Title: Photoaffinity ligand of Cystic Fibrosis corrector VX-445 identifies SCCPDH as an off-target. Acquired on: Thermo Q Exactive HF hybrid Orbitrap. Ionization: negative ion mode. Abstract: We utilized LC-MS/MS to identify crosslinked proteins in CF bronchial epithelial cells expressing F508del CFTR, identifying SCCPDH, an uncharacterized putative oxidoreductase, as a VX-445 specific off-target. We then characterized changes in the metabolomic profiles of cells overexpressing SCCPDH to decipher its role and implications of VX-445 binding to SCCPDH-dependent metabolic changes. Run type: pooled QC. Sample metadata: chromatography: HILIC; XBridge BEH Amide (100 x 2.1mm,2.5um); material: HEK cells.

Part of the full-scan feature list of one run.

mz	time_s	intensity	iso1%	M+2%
229.1344	261	7.1e4	-	-
387.0791	261	5.1e4	-	-
172.8297	261	4.9e4	-	-
220.8526	261	3.8e4	-	-
197.7555	261	3.3e4	-	-
302.9908	261	3.2e4	-	-
203.7987	261	1.6e5	-	-
102.0558	261	8.1e4	-	-
226.0486	261	4.8e4	-	-
481.0125	261	4.2e4	-	-
334.9971	261	4.0e4	-	-
285.0004	262	5.7e4	-	-
220.9877	262	5.2e4	-	-
252.9941	262	4.7e4	-	-
136.8624	262	1.1e5	-	-
160.8334	262	5.7e4	-	-
349.0127	262	5.2e4	-	-
267.0099	262	5.0e4	-	-
212.9270	262	4.6e4	-	-
222.8497	262	3.6e4	-	-
171.8308	262	3.2e4	-	-
300.9926	262	3.2e4	-	-
406.9962	262	3.1e4	-	-
333.7997	262	6.1e4	-	-
309.1081	262	5.5e4	-	-
455.0135	262	3.6e4	-	-
144.9228	262	3.3e4	-	-
399.0094	263	4.4e4	-	-
319.0021	263	4.2e4	-	-
401.0055	263	4.0e4	-	-
382.6843	263	3.3e4	-	-
170.8326	263	9.6e4	-	-
299.0159	263	4.4e4	-	-
194.9055	263	4.3e4	-	-
162.8335	264	8.5e4	-	-
135.8940	264	8.0e4	-	-
174.9463	264	6.5e4	-	-
157.8622	264	6.2e4	-	-
172.9573	264	5.0e4	-	-
463.0222	264	3.7e4	-	-
268.9015	264	3.6e4	-	-
128.0346	264	3.1e4	-	-
223.8393	264	6.2e4	-	-
283.8172	264	5.6e4	-	-
177.8442	264	5.2e4	-	-
174.9531	264	3.9e4	-	-
220.8451	264	3.8e4	-	-
209.9338	264	3.8e4	-	-
371.0149	264	4.1e4	-	-
136.8909	264	1.8e5	-	-
187.0719	264	7.8e4	-	-
195.7997	264	7.7e4	-	-
154.8681	264	6.7e4	-	-
306.7039	264	5.0e4	-	-
123.9013	264	3.4e4	-	-
418.6611	264	3.3e4	-	-
307.0024	264	3.3e4	-	-
201.7964	264	3.3e4	-	-
192.9890	264	3.2e4	-	-
210.9307	265	1.4e5	-	-
317.0064	265	7.1e4	-	-
156.8651	265	5.2e4	-	-
433.0117	265	4.2e4	-	-
168.8354	265	3.9e4	-	-
449.0063	265	3.7e4	-	-
197.7971	265	9.2e4	-	-
344.6775	265	7.0e4	-	-
286.9121	265	6.1e4	-	-
235.0035	265	5.6e4	-	-
288.9085	265	4.9e4	-	-
285.8142	265	4.9e4	-	-
140.9751	265	4.5e4	-	-
383.0149	265	3.6e4	-	-
153.8712	265	3.2e4	-	-
340.6835	265	1.9e5	-	-
338.6866	265	9.9e4	-	-
302.7100	265	6.8e4	-	-
299.8199	265	4.8e4	-	-
154.9467	265	3.7e4	-	-
236.9293	265	3.6e4	-	-
342.6804	266	1.6e5	-	-
524.2995	266	1.1e5	-	-
100.9333	266	9.2e4	-	-
191.8161	266	7.3e4	-	-
265.8510	266	5.3e4	-	-
173.8423	266	3.9e4	-	-
331.0221	266	3.9e4	-	-
221.9027	266	1.4e5	-	-
297.8228	266	5.8e4	-	-
423.0080	266	4.9e4	-	-
142.9722	266	3.7e4	-	-
213.8795	267	5.9e4	-	-
217.8498	267	4.7e4	-	-
337.7935	267	3.9e4	-	-
333.0182	267	3.1e4	-	-
335.7965	267	8.2e4	-	-
169.8332	267	5.8e4	-	-
487.0208	267	3.4e4	-	-
416.9999	267	3.2e4	-	-
261.8132	267	2.2e5	-	-
166.0173	267	1.3e5	-	-
260.8159	267	1.2e5	-	-
304.7069	267	9.8e4	-	-
167.8354	267	5.4e4	-	-
202.9970	267	3.9e4	-	-
132.8994	267	3.4e4	-	-
317.8303	267	1.1e5	-	-
381.0189	267	4.7e4	-	-
351.0087	267	3.2e4	-	-
132.9456	268	1.2e5	-	-
261.8924	268	5.0e4	-	-
367.0033	268	4.7e4	-	-
130.8885	268	3.8e4	-	-
315.8334	268	1.6e5	-	-
119.9068	268	3.5e4	-	-
139.8700	268	3.9e4	-	-
445.0121	268	3.4e4	-	-
159.8445	269	2.4e5	-	-
283.0020	269	3.8e4	-	-
137.8729	269	6.2e4	-	-
211.8737	269	5.3e4	-	-
78.9590	269	1.3e5	-	-
299.8662	269	6.2e4	-	-
297.8692	269	4.9e4	-	-
160.8337	269	3.7e4	-	-
250.9947	269	3.1e4	-	-
174.8390	270	1.3e5	-	-
170.8287	270	6.0e4	-	-
134.9426	270	4.4e4	-	-
263.8895	270	4.4e4	-	-
451.0025	270	3.2e4	-	-
199.7938	270	7.0e4	-	-
172.8418	271	1.4e5	-	-
70.9460	271	1.2e5	-	-
150.8860	271	5.8e4	-	-
116.0032	271	1.9e5	-	-
118.0003	271	1.4e5	-	-
72.9431	271	9.1e4	-	-
96.9220	271	7.3e4	-	-
197.0381	271	6.9e4	-	-
496.2689	271	3.6e4	-	-
215.8859	272	5.2e4	-	-
217.8653	272	5.1e4	-	-
177.9125	272	4.8e4	-	-
282.0671	272	3.3e4	-	-
181.8370	272	2.0e5	-	-
161.8492	272	9.7e4	-	-
183.8340	272	8.3e4	-	-
152.8830	272	6.0e4	-	-
199.0351	272	5.9e4	-	-
256.9943	272	5.4e4	-	-
280.0702	272	5.2e4	-	-
203.8438	272	5.1e4	-	-
152.0017	272	4.2e4	-	-
278.0730	272	3.2e4	-	-
209.8335	272	2.2e5	-	-
179.8399	272	2.1e5	-	-
213.8890	272	6.9e4	-	-
283.0685	272	4.3e4	-	-
154.9276	272	3.9e4	-	-
195.8213	273	8.5e4	-	-
163.8463	273	7.8e4	-	-
197.8214	273	4.7e4	-	-
199.8154	273	4.6e4	-	-
597.3057	273	4.2e4	-	-
469.7126	273	9.1e4	-	-
471.7094	273	5.8e4	-	-
129.8665	273	4.8e4	-	-
473.7066	273	3.9e4	-	-
443.6784	273	9.6e4	-	-
467.7157	273	8.0e4	-	-
215.8682	273	6.9e4	-	-
437.6876	273	5.9e4	-	-
465.7184	273	4.0e4	-	-
441.6813	274	1.5e5	-	-
439.6844	274	1.4e5	-	-
445.6756	274	3.7e4	-	-
94.9251	275	1.2e5	-	-
146.9227	275	3.1e4	-	-
315.8335	276	9.5e4	13	74
190.9281	277	6.2e4	-	-
102.9566	277	3.6e4	-	-
187.8606	277	7.3e4	-	-
126.8802	277	3.2e4	-	-
189.8576	278	4.5e4	-	-
136.8624	278	8.1e4	-	-
128.0346	278	6.8e4	-	-
134.8644	279	1.9e5	-	-
348.8983	279	3.9e4	-	-
267.9973	279	3.5e4	-	-
246.0151	279	4.1e4	-	-
210.0381	279	5.9e4	-	-
146.9380	279	4.5e4	-	-
350.8951	279	3.2e4	-	-
128.0346	280	1.6e5	-	-
399.1024	280	3.8e4	-	-
256.0441	280	3.1e4	-	-
278.0260	280	3.4e4	-	-
287.9818	281	3.1e4	-	-
144.0659	281	1.0e5	-	-
71.0138	281	3.4e4	-	-
128.0346	282	1.9e5	-	-
170.0454	282	6.1e4	-	-
597.3058	286	6.6e4	27	-
130.9918	286	4.6e4	-	-
146.9653	286	3.9e4	-	-
342.0764	286	3.1e4	-	-
271.0620	286	1.3e5	12	-
152.9963	286	4.3e4	-	-
379.0026	286	3.1e4	-	-
264.0602	287	4.4e4	-	-
259.0011	287	6.5e4	-	-
355.0199	287	5.0e4	-	-
142.0503	287	3.7e4	-	-
207.1039	288	1.5e5	-	-
455.0147	288	3.8e4	-	-
432.1734	288	4.3e4	-	-
349.0127	288	4.6e4	-	-
409.2176	288	6.0e4	-	-
413.2107	288	5.6e4	33	-
393.0356	288	4.1e4	-	-
435.1924	289	9.8e4	-	-
188.9975	289	3.5e4	-	-
116.0498	289	6.6e4	-	-
194.9880	289	3.6e4	-	-
465.0183	289	3.6e4	-	-
286.9965	289	3.3e4	-	-
483.0091	289	3.1e4	-	-
209.0037	289	5.0e4	-	-
337.0294	289	3.9e4	-	-
387.0266	289	3.7e4	-	-
417.0003	289	3.3e4	-	-
307.0025	289	3.3e4	-	-
323.0137	289	5.9e4	-	-
433.0120	289	3.3e4	-	-
331.0224	289	3.1e4	-	-
116.9278	289	1.5e5	-	-
271.0702	289	3.9e4	-	-
223.0197	289	3.2e4	-	-
146.0452	290	8.1e4	-	-
351.0069	290	7.5e4	-	-
147.0445	290	6.4e4	-	-
144.9912	290	6.0e4	-	-
241.0104	290	5.1e4	-	-
226.9945	290	4.5e4	-	-
383.0149	290	3.9e4	-	-
437.0238	290	3.7e4	-	-
336.9933	290	3.5e4	-	-
415.0214	290	3.3e4	-	-
154.0885	290	1.4e5	-	-
129.0186	290	8.9e4	-	-
571.2900	290	5.6e4	-	-
94.9950	290	5.1e4	-	-
299.0162	290	4.0e4	-	-
431.0157	290	3.2e4	-	-
92.9957	290	1.1e5	-	-
391.0019	290	4.1e4	-	-
358.9954	290	3.8e4	-	-
359.0557	290	1.9e5	-	-
274.0891	290	1.8e5	-	-
232.9313	290	5.8e4	-	-
381.0189	290	3.8e4	-	-
276.9919	290	3.7e4	-	-
301.0119	290	3.1e4	-	-
267.0103	291	5.4e4	-	-
319.0024	291	4.9e4	-	-
181.9913	291	6.7e4	-	-
373.0108	291	5.8e4	-	-
273.0169	291	5.1e4	-	-
352.1856	291	3.9e4	-	-
334.9974	291	3.6e4	-	-
333.0181	291	3.5e4	-	-
128.9962	291	3.5e4	-	-
187.9414	291	1.2e5	-	-
360.0578	291	3.9e4	-	-
148.0326	291	3.1e4	-	-
317.0066	291	5.6e4	-	-
401.0056	291	3.6e4	-	-
305.0231	291	3.3e4	-	-
176.9974	292	5.1e4	-	-
162.9818	292	3.1e4	-	-
116.9278	292	1.8e5	-	-
174.1254	292	3.8e4	-	-
172.1131	293	3.9e4	-	-
179.0556	293	3.5e4	-	-
131.0091	293	3.1e4	-	-
232.0590	293	6.7e4	-	-
170.9870	293	6.3e4	-	-
271.0520	293	3.8e4	-	-
143.0455	293	3.6e4	-	-
101.0241	293	3.6e4	-	-
215.0326	294	6.6e4	-	-
269.0548	294	1.0e5	-	-
162.8385	294	5.6e4	-	-
160.8414	294	5.4e4	-	-
233.0778	294	3.9e4	-	-
116.9278	294	1.7e5	-	-
145.0135	294	8.7e4	-	-
100.9333	294	8.1e4	-	-
296.0737	294	5.8e4	-	-
308.0970	295	4.1e4	-	-
242.0783	295	3.5e4	-	-
154.0615	295	1.0e5	-	-
259.0184	297	3.2e4	-	-
114.0188	298	9.5e4	-	-
264.0103	298	7.8e4	-	-
242.0282	298	7.2e4	-	-
268.9635	298	7.9e4	-	-
285.0009	298	6.3e4	-	-
202.9975	299	3.7e4	-	-
112.0396	299	9.0e4	-	-
175.0375	300	5.6e4	-	-
349.0891	300	6.6e4	21	-
188.9813	300	4.0e4	-	-
302.9911	300	3.5e4	-	-
252.9946	300	4.6e4	-	-
235.0040	300	4.3e4	-	-
273.9662	300	1.6e5	-	-
114.0189	300	1.5e5	-	-
156.0296	300	9.0e4	-	-
568.1019	300	6.7e4	24	-
115.0029	300	6.6e4	-	-
328.9850	300	3.3e4	-	-
139.0506	300	3.2e4	-	-
256.9635	300	3.1e4	-	-
389.0059	300	3.1e4	-	-
131.0536	301	5.1e4	-	-
220.9882	301	4.9e4	-	-
372.0745	301	3.6e4	-	-
393.0530	301	6.5e4	17	-
132.0295	301	3.6e4	-	-
128.0345	302	1.3e5	-	-
116.9277	303	1.2e5	-	-
243.0622	304	6.3e4	-	-
116.9278	305	1.5e5	-	-
325.0655	305	4.6e4	-	-
132.8671	307	1.7e5	-	-
347.0473	307	4.6e4	-	-
134.8644	307	1.2e5	-	-
280.1040	307	6.6e4	-	-
227.9603	307	6.4e4	-	-
257.0781	307	7.5e4	13	-
213.0127	307	8.1e4	-	-
253.9081	307	5.0e4	-	-
430.0848	307	4.3e4	19	-
136.8624	307	4.8e4	-	-
255.9052	308	3.3e4	-	-
196.0223	308	1.8e5	-	-
185.9935	308	5.7e4	-	-
308.0990	309	1.0e5	-	-
160.8414	309	7.6e4	-	-
162.8385	309	7.2e4	-	-
106.0406	310	4.7e4	-	-
235.9260	312	1.9e5	-	-
469.7814	312	1.6e5	-	-
117.9279	312	1.4e5	-	-
118.9234	312	1.3e5	-	-
145.9229	312	1.3e5	-	-
102.9317	312	8.6e4	-	-
114.9333	312	6.6e4	-	-
227.9604	312	6.1e4	-	-
194.9054	312	5.3e4	-	-
173.9256	312	5.1e4	-	-
171.9464	313	1.4e5	-	-
285.0310	313	7.5e4	-	-
213.0094	313	4.8e4	-	-
230.0123	313	3.1e4	-	-
363.1075	313	3.8e4	-	-
198.0744	313	7.7e4	-	-
282.0846	314	1.2e5	11	-
187.0374	314	6.8e4	-	-
276.0178	314	6.1e4	-	-
242.0518	314	4.2e4	-	-
146.9653	314	3.6e4	-	-
215.0326	314	2.0e5	7	34
132.8672	315	1.0e5	-	-
231.0234	315	6.9e4	-	-
136.8624	315	3.8e4	-	-
107.0246	315	3.6e4	-	-
326.1095	316	1.5e5	14	-
116.0346	316	8.3e4	-	-
98.0248	316	6.3e4	-	-
315.0814	316	5.4e4	-	-
131.0900	316	4.2e4	-	-
74.0248	316	4.1e4	-	-
214.0331	316	1.2e5	-	-
367.1359	316	3.3e4	-	-
151.0605	316	1.2e5	8	-
197.0663	316	7.9e4	-	-
269.0881	316	5.4e4	-	-
310.1510	316	3.8e4	-	-
179.0556	316	1.5e5	8	-
331.0550	316	4.0e4	-	-
225.0614	316	3.8e4	-	-
208.0725	317	3.1e4	-	-
214.0485	317	5.4e4	17	-
397.9302	317	5.1e4	-	-
230.0071	317	1.2e5	8	8
481.8918	318	5.0e4	-	-
565.8536	318	4.3e4	-	-
